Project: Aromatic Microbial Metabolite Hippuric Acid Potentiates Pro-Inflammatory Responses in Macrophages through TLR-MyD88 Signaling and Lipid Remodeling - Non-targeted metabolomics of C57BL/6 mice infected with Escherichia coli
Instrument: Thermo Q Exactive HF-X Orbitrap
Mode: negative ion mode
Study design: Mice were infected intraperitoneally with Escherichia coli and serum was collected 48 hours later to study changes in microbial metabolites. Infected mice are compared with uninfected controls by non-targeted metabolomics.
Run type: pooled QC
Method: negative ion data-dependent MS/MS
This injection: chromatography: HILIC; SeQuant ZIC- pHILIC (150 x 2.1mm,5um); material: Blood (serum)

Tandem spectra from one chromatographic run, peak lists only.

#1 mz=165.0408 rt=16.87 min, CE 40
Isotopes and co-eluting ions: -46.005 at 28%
74.991; 9
91.022; 3
93.001; 2
93.034; 2
121.030; 22
149.010; 100
150.033; 3
165.041; 21

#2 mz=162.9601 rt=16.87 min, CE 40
56.996; 100
60.993; 32
61.988; 17
61.992; 8
74.968; 22
101.024; 8
116.921; 11
122.967; 63
135.045; 13
140.978; 12
145.891; 22
162.959; 19

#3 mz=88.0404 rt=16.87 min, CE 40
68.981; 40
80.963; 54
88.040; 100

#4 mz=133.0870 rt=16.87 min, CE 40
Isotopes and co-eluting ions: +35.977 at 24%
54.503; 86
81.667; 94
82.449; 82
91.945; 88
129.180; 100

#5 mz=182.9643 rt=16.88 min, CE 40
56.996; 37
60.993; 49
68.995; 26
72.905; 26
90.924; 75
103.904; 28
123.009; 100
138.941; 75
153.007; 93

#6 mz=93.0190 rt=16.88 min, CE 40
65.040; 100
73.011; 29
74.991; 72
76.988; 58

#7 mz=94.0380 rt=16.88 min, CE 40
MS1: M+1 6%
66.035; 6
66.043; 5
76.970; 8
94.038; 100

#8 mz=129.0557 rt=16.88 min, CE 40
61.627; 84
99.480; 96
116.334; 100

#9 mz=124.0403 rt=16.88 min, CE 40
66.826; 33
69.117; 35
72.119; 39
79.273; 35
92.409; 38
92.607; 33
95.303; 41
124.040; 100

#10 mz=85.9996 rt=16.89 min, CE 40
57.018; 16
66.608; 14
86.000; 100

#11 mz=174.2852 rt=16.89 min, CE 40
78.959; 42
156.946; 100

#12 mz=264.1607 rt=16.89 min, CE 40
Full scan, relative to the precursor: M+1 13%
56.694; 4
82.900; 5
121.421; 5
124.261; 5
149.627; 5
178.051; 57
264.161; 100

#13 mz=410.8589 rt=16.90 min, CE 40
62.021; 5
72.096; 5
78.959; 34
156.946; 100
174.957; 94
232.255; 5
248.119; 6
392.839; 5

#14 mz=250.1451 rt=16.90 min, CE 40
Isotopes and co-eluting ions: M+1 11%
78.959; 17
82.007; 2
152.131; 2
178.051; 10
216.851; 6
217.848; 3
218.119; 5
231.874; 12
232.873; 5
244.857; 3
250.145; 100

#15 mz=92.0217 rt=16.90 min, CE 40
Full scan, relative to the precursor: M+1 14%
53.075; 5
60.967; 7
74.991; 26
75.990; 100
92.022; 9

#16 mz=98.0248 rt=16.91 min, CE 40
50.067; 11
51.191; 9
58.168; 9
61.032; 10
65.110; 11
98.025; 100

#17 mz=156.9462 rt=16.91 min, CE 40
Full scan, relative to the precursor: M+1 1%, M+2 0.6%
78.959; 100
156.946; 82

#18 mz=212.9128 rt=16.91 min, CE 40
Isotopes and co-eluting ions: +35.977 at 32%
78.959; 100
94.990; 2
212.913; 20

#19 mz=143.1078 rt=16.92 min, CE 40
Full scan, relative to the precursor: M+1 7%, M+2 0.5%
65.374; 78
69.636; 89
76.548; 80
76.568; 100
119.808; 76

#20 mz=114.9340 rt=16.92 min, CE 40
71.050; 9
97.931; 36
100.859; 7
114.934; 100

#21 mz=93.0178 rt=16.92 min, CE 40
65.040; 92
73.011; 33
74.991; 100
76.988; 71

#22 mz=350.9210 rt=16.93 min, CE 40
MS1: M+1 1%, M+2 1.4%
78.959; 22
156.946; 79
174.957; 100

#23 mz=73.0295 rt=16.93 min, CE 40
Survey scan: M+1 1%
51.005; 1
56.952; 1
73.030; 100

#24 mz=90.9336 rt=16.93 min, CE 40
59.967; 7
74.991; 100
90.934; 10

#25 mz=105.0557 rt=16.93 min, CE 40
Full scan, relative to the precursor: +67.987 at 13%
79.062; 100

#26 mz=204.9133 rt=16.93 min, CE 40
56.996; 64
59.985; 19
72.970; 10
133.066; 16
142.124; 8
204.914; 100

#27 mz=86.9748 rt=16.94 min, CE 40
78.959; 100

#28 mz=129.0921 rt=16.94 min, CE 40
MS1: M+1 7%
75.491; 11
83.141; 10
129.092; 100

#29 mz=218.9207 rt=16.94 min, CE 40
76.980; 7
78.959; 100
203.145; 7

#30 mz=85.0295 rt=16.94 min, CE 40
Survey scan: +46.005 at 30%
72.863; 27
76.654; 26
85.029; 100

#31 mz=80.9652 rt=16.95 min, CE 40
63.083; 4
78.959; 38
80.965; 100

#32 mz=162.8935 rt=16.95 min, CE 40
56.996; 24
60.993; 7
74.968; 3
116.921; 5
122.968; 19
135.046; 3
135.082; 4
140.978; 6
145.891; 6
147.031; 3
162.894; 100

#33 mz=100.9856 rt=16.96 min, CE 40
56.995; 100
57.509; 35
63.628; 36
79.844; 37

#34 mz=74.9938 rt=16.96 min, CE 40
50.940; 3
50.943; 3
59.967; 100
73.030; 8
74.991; 81
74.994; 58

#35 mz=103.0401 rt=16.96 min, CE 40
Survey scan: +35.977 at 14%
58.080; 77
58.899; 100
72.660; 81
73.715; 83
86.784; 86
103.041; 96

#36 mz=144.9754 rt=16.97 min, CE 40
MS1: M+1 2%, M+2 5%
50.229; 89
77.032; 89
77.714; 92
83.559; 90
84.534; 100

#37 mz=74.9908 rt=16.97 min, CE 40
59.967; 100
70.384; 4
73.029; 5
74.991; 87
74.994; 51

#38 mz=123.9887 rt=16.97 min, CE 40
92.023; 90
94.030; 85
112.861; 100

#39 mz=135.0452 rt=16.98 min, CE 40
107.050; 65
135.045; 100

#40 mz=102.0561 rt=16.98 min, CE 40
51.720; 87
58.024; 80
72.803; 81
102.056; 100

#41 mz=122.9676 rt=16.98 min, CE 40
56.995; 77
63.390; 100
98.804; 98
116.534; 95
120.924; 89

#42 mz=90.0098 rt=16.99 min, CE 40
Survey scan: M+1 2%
51.043; 1
76.935; 1
90.010; 100

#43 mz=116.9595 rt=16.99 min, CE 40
99.926; 100

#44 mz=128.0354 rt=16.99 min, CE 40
54.270; 44
65.678; 43
120.344; 54
128.036; 100

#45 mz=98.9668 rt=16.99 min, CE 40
50.004; 77
57.034; 100
83.926; 80

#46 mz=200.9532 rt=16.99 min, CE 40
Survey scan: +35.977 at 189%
52.963; 5
78.959; 16
94.993; 6
130.926; 9
156.946; 92
200.953; 100

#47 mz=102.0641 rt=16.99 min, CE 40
52.896; 56
67.095; 62
71.927; 67
73.029; 97
102.064; 100

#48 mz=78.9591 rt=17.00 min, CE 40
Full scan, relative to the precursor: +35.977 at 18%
78.919; 3
78.959; 100

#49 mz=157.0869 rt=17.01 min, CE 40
78.959; 100

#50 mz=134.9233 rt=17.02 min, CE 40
93.035; 100
98.081; 76

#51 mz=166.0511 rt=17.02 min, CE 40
68.996; 2
79.957; 50
80.965; 4
121.030; 1
122.033; 1
136.053; 6
150.010; 4
166.054; 100

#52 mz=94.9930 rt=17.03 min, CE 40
76.970; 100
78.959; 9
94.993; 12

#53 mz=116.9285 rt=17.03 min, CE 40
69.714; 9
73.967; 10
100.926; 100

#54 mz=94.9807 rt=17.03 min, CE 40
51.242; 4
77.970; 100
78.959; 5

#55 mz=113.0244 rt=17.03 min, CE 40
55.723; 18
64.225; 19
68.996; 100

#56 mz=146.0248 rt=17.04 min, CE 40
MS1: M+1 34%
94.809; 19
123.223; 19
146.025; 100

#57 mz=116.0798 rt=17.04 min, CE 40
55.854; 11
63.147; 14
80.327; 12
99.926; 100
116.080; 22

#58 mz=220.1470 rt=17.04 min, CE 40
55.036; 1
55.044; 1
55.047; 1
78.959; 1
148.053; 6
184.092; 1
205.123; 30
220.147; 100

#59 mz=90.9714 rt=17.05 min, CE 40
59.967; 7
74.991; 100

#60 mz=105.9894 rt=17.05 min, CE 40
59.996; 100
63.980; 36
78.692; 38

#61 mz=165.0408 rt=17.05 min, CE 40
74.991; 7
91.022; 5
121.030; 19
147.894; 2
149.010; 100
150.033; 2
165.041; 19

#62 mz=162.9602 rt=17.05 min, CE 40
56.996; 100
60.993; 25
89.043; 24
116.921; 35
122.967; 57
140.978; 15
145.891; 38
147.031; 16
162.961; 19

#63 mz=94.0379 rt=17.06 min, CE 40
62.340; 2
66.035; 8
67.340; 2
75.469; 2
76.970; 7
94.038; 100

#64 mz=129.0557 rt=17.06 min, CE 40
52.757; 98
57.646; 100
99.268; 94
116.668; 100

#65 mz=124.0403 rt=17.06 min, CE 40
62.817; 65
70.074; 73
78.959; 100
86.641; 78

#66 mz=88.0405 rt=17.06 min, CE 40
77.016; 40
78.959; 90
79.944; 42
80.963; 100
88.040; 100

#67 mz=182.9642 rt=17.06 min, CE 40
85.999; 33
90.924; 100
112.961; 38
123.009; 64
141.130; 32
153.007; 61

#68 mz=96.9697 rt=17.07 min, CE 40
76.083; 4
76.970; 8
78.959; 100
78.967; 61
96.970; 12

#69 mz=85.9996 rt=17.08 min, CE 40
58.044; 13
86.000; 100

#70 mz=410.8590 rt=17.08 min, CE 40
78.959; 38
99.089; 8
106.047; 9
156.946; 96
174.957; 100
191.179; 9

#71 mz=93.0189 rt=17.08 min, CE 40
65.040; 100
73.012; 33
74.991; 87
76.987; 53

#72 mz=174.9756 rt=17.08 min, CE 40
78.959; 44
156.946; 100

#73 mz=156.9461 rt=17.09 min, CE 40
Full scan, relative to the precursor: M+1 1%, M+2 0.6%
78.959; 100
156.946; 77

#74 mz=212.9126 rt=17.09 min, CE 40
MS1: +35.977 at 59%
78.959; 100
194.901; 2
212.913; 18
